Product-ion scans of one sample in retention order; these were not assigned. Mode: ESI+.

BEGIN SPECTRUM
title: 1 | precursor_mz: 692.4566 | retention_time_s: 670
Peak m/z & Intensity \\
157.117 & 3 \\
190.897 & 7 \\
389.242 & 3 \\
405.238 & 3 \\
409.260 & 3 \\
446.282 & 3 \\
447.285 & 5 \\
463.286 & 3 \\
467.301 & 4 \\
504.319 & 4 \\
505.330 & 4 \\
563.363 & 3 \\
621.396 & 3 \\
692.457 & 100 \\
END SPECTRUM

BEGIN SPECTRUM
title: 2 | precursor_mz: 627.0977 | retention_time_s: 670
Peak m/z & Intensity \\
81.031 & 36 \\
157.098 & 39 \\
158.962 & 42 \\
175.128 & 55 \\
313.196 & 40 \\
355.064 & 42 \\
389.242 & 71 \\
409.258 & 37 \\
438.277 & 62 \\
447.286 & 100 \\
505.325 & 64 \\
563.366 & 58 \\
621.410 & 88 \\
624.026 & 86 \\
END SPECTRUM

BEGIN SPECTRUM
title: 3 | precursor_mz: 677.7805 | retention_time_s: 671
Peak m/z & Intensity \\
117.089 & 5 \\
147.098 & 4 \\
186.122 & 4 \\
361.209 & 4 \\
409.259 & 4 \\
424.260 & 7 \\
438.276 & 5 \\
447.289 & 4 \\
453.281 & 4 \\
482.306 & 4 \\
511.324 & 5 \\
621.415 & 4 \\
675.439 & 6 \\
677.780 & 100 \\
END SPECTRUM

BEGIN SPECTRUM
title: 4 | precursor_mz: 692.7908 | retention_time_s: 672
Peak m/z & Intensity \\
117.091 & 8 \\
157.119 & 7 \\
190.898 & 15 \\
388.241 & 7 \\
417.258 & 6 \\
438.284 & 8 \\
446.278 & 6 \\
446.778 & 6 \\
447.280 & 9 \\
504.325 & 8 \\
505.324 & 7 \\
563.359 & 8 \\
621.409 & 12 \\
692.792 & 100 \\
END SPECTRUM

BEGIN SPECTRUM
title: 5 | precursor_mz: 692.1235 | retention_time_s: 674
Peak m/z & Intensity \\
117.090 & 4 \\
157.100 & 4 \\
175.129 & 5 \\
190.898 & 8 \\
388.734 & 4 \\
389.242 & 4 \\
405.234 & 3 \\
409.261 & 4 \\
438.275 & 4 \\
446.278 & 4 \\
533.342 & 4 \\
554.365 & 3 \\
679.450 & 4 \\
692.120 & 100 \\
END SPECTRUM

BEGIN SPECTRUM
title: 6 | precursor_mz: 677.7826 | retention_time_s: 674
Peak m/z & Intensity \\
99.078 & 3 \\
107.965 & 4 \\
117.091 & 5 \\
389.240 & 3 \\
395.243 & 4 \\
447.283 & 4 \\
467.306 & 4 \\
477.296 & 4 \\
482.806 & 3 \\
505.325 & 4 \\
621.412 & 4 \\
675.182 & 4 \\
675.456 & 3 \\
677.783 & 100 \\
END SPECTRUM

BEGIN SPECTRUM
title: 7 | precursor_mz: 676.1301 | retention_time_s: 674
Peak m/z & Intensity \\
175.130 & 91 \\
337.198 & 53 \\
389.238 & 91 \\
409.258 & 57 \\
419.254 & 95 \\
424.265 & 61 \\
447.288 & 94 \\
453.283 & 100 \\
467.293 & 86 \\
505.325 & 67 \\
511.325 & 60 \\
563.368 & 98 \\
593.371 & 68 \\
621.399 & 56 \\
END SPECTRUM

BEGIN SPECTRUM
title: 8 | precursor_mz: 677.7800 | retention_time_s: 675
Peak m/z & Intensity \\
99.079 & 4 \\
157.120 & 3 \\
175.129 & 3 \\
389.244 & 4 \\
395.243 & 4 \\
424.266 & 4 \\
438.278 & 4 \\
447.294 & 4 \\
453.284 & 5 \\
467.298 & 4 \\
563.364 & 4 \\
593.375 & 3 \\
621.405 & 4 \\
677.782 & 100 \\
END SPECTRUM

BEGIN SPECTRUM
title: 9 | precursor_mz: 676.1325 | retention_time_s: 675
Peak m/z & Intensity \\
117.090 & 55 \\
389.243 & 80 \\
395.746 & 51 \\
419.256 & 77 \\
424.263 & 62 \\
438.282 & 100 \\
447.279 & 54 \\
453.288 & 91 \\
482.812 & 50 \\
496.327 & 57 \\
505.326 & 92 \\
563.362 & 55 \\
593.375 & 59 \\
621.408 & 51 \\
END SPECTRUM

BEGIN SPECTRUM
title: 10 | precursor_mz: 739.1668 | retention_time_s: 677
Peak m/z & Intensity \\
117.089 & 56 \\
175.132 & 38 \\
233.170 & 45 \\
419.256 & 50 \\
432.270 & 39 \\
461.277 & 46 \\
490.311 & 40 \\
496.319 & 43 \\
563.366 & 39 \\
621.403 & 42 \\
725.444 & 49 \\
736.144 & 45 \\
736.482 & 100 \\
737.499 & 71 \\
END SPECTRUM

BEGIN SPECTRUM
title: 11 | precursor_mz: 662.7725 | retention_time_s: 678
Peak m/z & Intensity \\
117.091 & 5 \\
158.962 & 15 \\
175.130 & 5 \\
226.950 & 5 \\
375.223 & 4 \\
402.258 & 5 \\
431.270 & 4 \\
447.291 & 7 \\
467.800 & 4 \\
489.316 & 5 \\
547.353 & 4 \\
549.353 & 4 \\
607.390 & 8 \\
662.774 & 100 \\
END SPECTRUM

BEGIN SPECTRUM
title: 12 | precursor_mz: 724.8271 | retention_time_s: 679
Peak m/z & Intensity \\
81.029 & 43 \\
87.043 & 37 \\
117.088 & 37 \\
186.121 & 39 \\
226.948 & 40 \\
352.203 & 38 \\
424.262 & 37 \\
453.286 & 35 \\
468.297 & 46 \\
507.301 & 41 \\
721.468 & 97 \\
721.804 & 100 \\
722.137 & 59 \\
722.475 & 36 \\
END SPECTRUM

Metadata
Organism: Rattus norvegicus
Mass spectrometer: impact
Sample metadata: material: cecal content; method: C18 reversed-phase UHPLC, positive mode, Bruker maXis Impact
